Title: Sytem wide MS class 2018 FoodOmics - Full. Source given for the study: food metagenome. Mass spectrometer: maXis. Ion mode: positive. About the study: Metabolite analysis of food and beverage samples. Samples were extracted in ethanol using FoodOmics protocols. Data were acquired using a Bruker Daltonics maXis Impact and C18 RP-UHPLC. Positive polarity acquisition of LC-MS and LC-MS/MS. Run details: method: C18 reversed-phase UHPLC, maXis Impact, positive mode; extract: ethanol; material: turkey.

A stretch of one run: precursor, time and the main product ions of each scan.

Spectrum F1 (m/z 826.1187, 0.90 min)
624.032[2]  623.031[14]  622.029[100]  205.096[10]  203.139[10]  189.075[3]  188.071[19]

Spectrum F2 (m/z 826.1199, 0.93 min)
624.032[3]  623.033[15]  622.029[100]  206.102[2]  205.097[13]  203.137[3]  189.073[5]  188.070[30]

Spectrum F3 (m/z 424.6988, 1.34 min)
343.208[10]  288.084[8]  255.145[11]  201.086[11]  191.117[21]  175.118[7]  173.090[13]  158.095[10]  155.081[8]  136.072[7]  129.101[15]  120.081[100]  102.054[10]  86.098[8]

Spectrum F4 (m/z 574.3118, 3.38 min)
429.269[9]  362.192[15]  344.182[12]  328.222[16]  272.122[8]  249.108[31]  231.096[10]  216.142[9]  215.138[100]  199.179[23]  187.143[88]  148.059[15]  129.101[8]  86.097[27]

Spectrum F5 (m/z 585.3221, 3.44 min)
585.319[59]  473.241[14]  472.239[59]  455.215[15]  341.187[19]  340.185[72]  246.145[28]  228.105[14]  227.101[100]  215.137[13]  211.145[19]  199.106[34]  183.148[14]  133.059[16]

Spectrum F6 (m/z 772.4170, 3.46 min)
545.294[9]  433.208[18]  432.207[100]  414.197[5]  357.175[6]  341.217[11]  339.166[5]  264.119[7]  256.128[13]  228.133[34]  201.139[4]  200.138[35]  189.087[6]  169.097[11]

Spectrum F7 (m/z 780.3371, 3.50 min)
780.339[7]  569.292[18]  493.225[10]  472.218[7]  401.198[8]  381.149[23]  380.143[88]  289.120[11]  288.118[100]  252.101[8]  251.103[46]  223.108[40]  213.085[11]  120.081[7]

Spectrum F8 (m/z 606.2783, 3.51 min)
457.227[9]  429.232[12]  378.169[5]  345.147[16]  344.144[100]  263.141[12]  245.076[19]  230.121[7]  229.117[55]  202.126[7]  201.122[77]  150.058[14]  86.096[6]  72.082[6]

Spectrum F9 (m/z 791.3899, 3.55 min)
791.385[13]  587.228[10]  579.282[38]  578.280[100]  503.249[26]  374.208[25]  368.145[30]  311.168[11]  293.111[25]  229.117[10]  214.117[19]  211.145[48]  186.123[17]  183.147[40]

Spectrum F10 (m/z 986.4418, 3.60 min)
986.445[88]  969.421[8]  806.372[12]  805.362[11]  772.311[12]  730.291[9]  671.265[12]  558.227[18]  557.221[100]  430.231[15]  412.219[10]  376.151[35]  261.123[21]  233.127[12]

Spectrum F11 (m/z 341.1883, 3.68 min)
332.172[13]  251.151[19]  235.117[100]  223.154[31]  207.123[46]  178.131[19]  166.060[45]  162.101[21]  141.101[11]  138.068[11]  120.078[15]  110.070[83]  86.098[12]  70.065[18]

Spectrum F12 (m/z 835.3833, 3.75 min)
791.404[19]  672.356[29]  629.342[21]  628.340[56]  573.284[28]  555.270[15]  474.216[22]  345.160[23]  328.185[16]  215.120[15]  214.118[71]  199.143[23]  186.123[100]  171.147[15]

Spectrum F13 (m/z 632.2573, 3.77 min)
522.222[14]  417.140[13]  407.194[14]  400.114[8]  276.154[12]  273.132[9]  258.144[10]  227.175[30]  216.096[16]  200.183[13]  199.180[100]  159.091[23]  147.112[10]  86.096[46]

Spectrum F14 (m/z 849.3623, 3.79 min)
849.362[27]  701.314[11]  700.312[30]  672.317[12]  588.232[14]  587.229[46]  507.210[11]  472.202[26]  344.148[26]  343.160[63]  245.079[13]  244.091[100]  229.117[12]  216.097[26]

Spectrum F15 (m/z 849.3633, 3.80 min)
849.365[24]  701.308[12]  700.314[27]  672.313[12]  588.234[12]  587.228[45]  472.203[24]  344.145[31]  343.160[59]  245.086[16]  244.092[100]  229.116[15]  216.097[35]  201.122[11]

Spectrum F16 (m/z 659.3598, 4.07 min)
528.273[10]  470.267[9]  458.227[8]  457.229[21]  359.161[12]  358.161[51]  357.176[15]  330.166[10]  246.079[12]  245.077[100]  217.081[25]  185.166[10]  171.110[11]  86.096[16]

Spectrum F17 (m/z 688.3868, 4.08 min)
501.273[14]  500.270[33]  482.262[13]  472.273[17]  388.194[21]  387.187[100]  369.176[13]  342.204[14]  272.160[22]  229.118[28]  201.124[25]  189.124[14]  159.076[34]  86.095[15]

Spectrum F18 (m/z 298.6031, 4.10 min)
280.111[7]  270.087[13]  259.088[9]  258.088[29]  257.086[11]  243.071[5]  231.074[5]  229.055[12]  194.047[7]  192.069[5]  164.070[6]  138.027[7]  137.024[100]  109.029[6]

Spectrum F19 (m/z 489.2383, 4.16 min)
261.143[6]  244.139[8]  243.134[46]  229.100[17]  203.100[8]  202.109[13]  201.106[100]  197.129[22]  156.081[8]  132.101[18]  120.079[5]  102.057[6]  88.024[6]  86.098[11]

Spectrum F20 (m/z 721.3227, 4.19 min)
721.319[41]  556.245[25]  538.233[25]  444.210[31]  443.160[100]  426.199[41]  425.150[86]  342.112[53]  331.124[52]  313.114[66]  230.076[35]  213.068[23]  187.144[21]  185.073[30]

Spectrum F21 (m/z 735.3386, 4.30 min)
735.337[61]  571.260[14]  570.261[35]  553.248[14]  552.250[29]  458.182[17]  457.176[100]  440.166[14]  439.165[54]  413.150[13]  356.125[39]  328.142[15]  227.085[30]  199.090[28]

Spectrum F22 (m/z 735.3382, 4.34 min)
735.339[74]  571.260[12]  570.260[42]  552.252[38]  458.182[22]  457.176[100]  440.166[17]  439.165[58]  356.128[51]  328.149[14]  227.085[32]  215.140[12]  199.090[36]  187.146[11]

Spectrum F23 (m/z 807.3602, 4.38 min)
807.362[100]  643.279[15]  642.278[40]  625.272[16]  624.271[28]  530.200[33]  529.197[99]  512.188[20]  511.189[69]  428.148[61]  328.155[15]  281.095[13]  271.111[34]  184.044[19]

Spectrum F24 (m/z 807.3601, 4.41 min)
807.361[100]  642.282[47]  624.273[39]  614.290[15]  530.201[27]  529.196[87]  512.187[17]  511.186[73]  485.172[15]  428.150[64]  281.096[23]  271.111[41]  184.044[17]  156.046[13]

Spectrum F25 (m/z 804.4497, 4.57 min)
804.452[19]  590.323[16]  478.238[32]  477.234[100]  425.275[8]  425.245[7]  380.180[10]  313.157[8]  312.154[30]  310.213[18]  281.116[7]  215.142[8]  197.129[53]  169.133[32]

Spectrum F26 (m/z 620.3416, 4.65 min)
558.016[34]  541.008[10]  540.006[100]  477.987[46]  475.993[24]  457.983[8]  455.988[19]  415.972[16]  413.977[15]  393.971[23]  360.196[15]  351.960[11]  331.953[10]  201.106[7]

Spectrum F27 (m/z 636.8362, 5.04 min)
611.279[10]  482.236[10]  465.212[9]  260.142[29]  229.118[55]  202.126[9]  201.123[65]  183.113[16]  157.134[10]  137.079[9]  136.075[73]  129.102[100]  104.053[9]  86.097[48]

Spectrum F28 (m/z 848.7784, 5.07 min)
848.781[100]  826.416[14]  825.416[34]  772.742[7]  737.392[8]  712.323[17]  535.780[10]  533.798[11]  482.237[9]  260.143[14]  229.118[8]  136.075[39]  129.102[55]  86.096[15]

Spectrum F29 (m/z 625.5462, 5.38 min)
624.034[8]  623.032[35]  622.029[100]  558.018[6]  541.009[4]  540.006[15]  477.989[8]  475.993[5]  455.988[3]  413.981[2]  393.972[3]  331.952[2]

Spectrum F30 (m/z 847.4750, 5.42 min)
682.393[15]  570.315[12]  569.313[32]  457.231[17]  456.227[100]  429.241[10]  428.232[21]  358.165[11]  357.159[73]  327.205[8]  300.144[11]  243.116[11]  215.117[14]  186.125[8]

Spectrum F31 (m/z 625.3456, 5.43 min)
623.032[24]  622.029[100]  558.017[4]  541.005[2]  540.006[12]  477.989[5]  475.995[3]  455.988[2]  415.972[2]  393.969[3]

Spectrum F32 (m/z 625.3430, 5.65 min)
623.033[28]  622.029[100]  558.016[6]  541.010[3]  540.006[14]  477.990[5]  475.995[3]  455.988[3]  413.981[2]  393.973[3]

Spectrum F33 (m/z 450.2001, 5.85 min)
432.321[13]  408.148[47]  390.189[12]  363.146[31]  362.142[100]  361.136[12]  344.133[13]  336.127[27]  292.098[12]  292.064[39]  290.122[53]  280.065[47]  266.048[54]  240.033[25]

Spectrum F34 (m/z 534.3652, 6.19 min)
534.365[100]  476.223[5]  308.259[10]  299.150[9]  298.152[52]  241.130[26]  227.113[14]  210.090[9]  181.112[7]  170.091[12]  164.079[7]  156.076[40]  126.053[11]  110.071[19]

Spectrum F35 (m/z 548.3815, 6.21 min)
548.381[100]  313.171[7]  312.167[33]  308.261[3]  296.142[5]  295.141[33]  277.129[5]  251.151[5]  242.132[4]  241.129[40]  224.102[10]  197.139[5]  170.093[20]  126.054[4]

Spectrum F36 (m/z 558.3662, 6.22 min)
558.365[100]  556.346[26]  405.278[12]  299.156[12]  298.152[68]  254.161[8]  242.133[5]  241.131[45]  224.102[10]  197.141[6]  170.090[31]

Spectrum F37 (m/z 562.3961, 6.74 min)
562.398[100]  336.291[8]  299.152[10]  298.152[46]  254.160[6]  241.132[22]  227.112[7]  210.085[7]  197.139[3]  170.093[9]  157.079[4]  156.076[24]  126.104[4]  110.075[8]

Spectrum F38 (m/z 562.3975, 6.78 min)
562.397[100]  544.390[2]  299.153[14]  298.151[78]  254.163[6]  251.113[6]  242.131[5]  241.130[40]  224.102[3]  197.138[6]  171.096[3]  170.093[22]  153.067[4]  126.102[3]

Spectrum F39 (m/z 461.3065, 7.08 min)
444.291[33]  443.291[100]  419.255[26]  417.315[19]  336.293[35]  294.278[15]  265.249[15]  198.087[83]  197.059[64]  181.060[18]  168.032[15]  153.063[38]  152.079[59]  126.023[45]

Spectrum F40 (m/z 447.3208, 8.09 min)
447.320[100]  445.343[5]  444.340[19]  378.284[4]  377.266[19]  376.281[22]  357.289[3]  325.212[4]  295.284[5]  294.279[21]  194.079[8]  182.950[4]  137.023[5]  90.978[4]

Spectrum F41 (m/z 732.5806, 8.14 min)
380.306[3]  379.303[23]  378.299[100]  377.284[21]  376.284[71]  184.073[2]

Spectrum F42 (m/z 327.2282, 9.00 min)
327.228[100]  325.336[5]  324.326[5]  285.296[4]  284.298[11]  248.247[4]  163.151[4]  149.133[6]  135.116[3]  109.098[4]  107.085[4]  95.087[4]

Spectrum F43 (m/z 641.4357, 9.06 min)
641.437[100]

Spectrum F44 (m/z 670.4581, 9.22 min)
670.457[100]

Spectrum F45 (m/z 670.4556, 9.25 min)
670.457[100]  200.953[3]

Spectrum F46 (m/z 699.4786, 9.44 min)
699.480[100]  329.248[3]

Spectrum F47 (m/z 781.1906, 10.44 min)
781.191[100]  226.953[4]

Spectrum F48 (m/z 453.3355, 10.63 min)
453.334[17]  205.049[5]  188.040[18]  187.038[100]  184.889[12]

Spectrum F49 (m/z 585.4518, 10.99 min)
585.452[100]  558.012[7]

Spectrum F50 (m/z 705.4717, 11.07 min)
639.484[12]  638.488[42]  637.483[100]  585.451[8]  317.880[5]  226.953[8]  216.925[8]  200.952[15]

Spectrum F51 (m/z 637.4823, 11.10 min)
637.483[100]  635.417[2]

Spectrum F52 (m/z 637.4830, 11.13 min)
637.482[100]  634.490[5]

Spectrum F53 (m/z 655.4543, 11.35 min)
590.475[4]  589.469[7]  588.531[4]  588.470[34]  587.466[100]  226.952[4]  90.977[4]

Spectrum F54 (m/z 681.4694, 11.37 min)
615.488[11]  614.487[42]  613.482[100]  90.977[5]

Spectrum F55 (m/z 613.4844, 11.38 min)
613.481[100]  611.393[3]

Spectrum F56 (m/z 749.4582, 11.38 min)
615.489[10]  614.488[51]  613.482[100]  90.975[3]

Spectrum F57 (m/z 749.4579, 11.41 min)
615.493[12]  614.487[43]  613.483[100]

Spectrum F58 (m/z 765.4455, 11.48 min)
707.502[5]  641.502[7]  640.501[54]  639.499[100]  614.486[5]  613.484[13]

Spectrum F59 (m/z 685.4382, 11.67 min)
685.437[100]

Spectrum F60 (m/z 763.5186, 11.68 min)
692.533[14]  691.518[5]  640.499[6]  639.494[9]  627.498[8]  226.951[10]  102.075[7]  101.071[100]
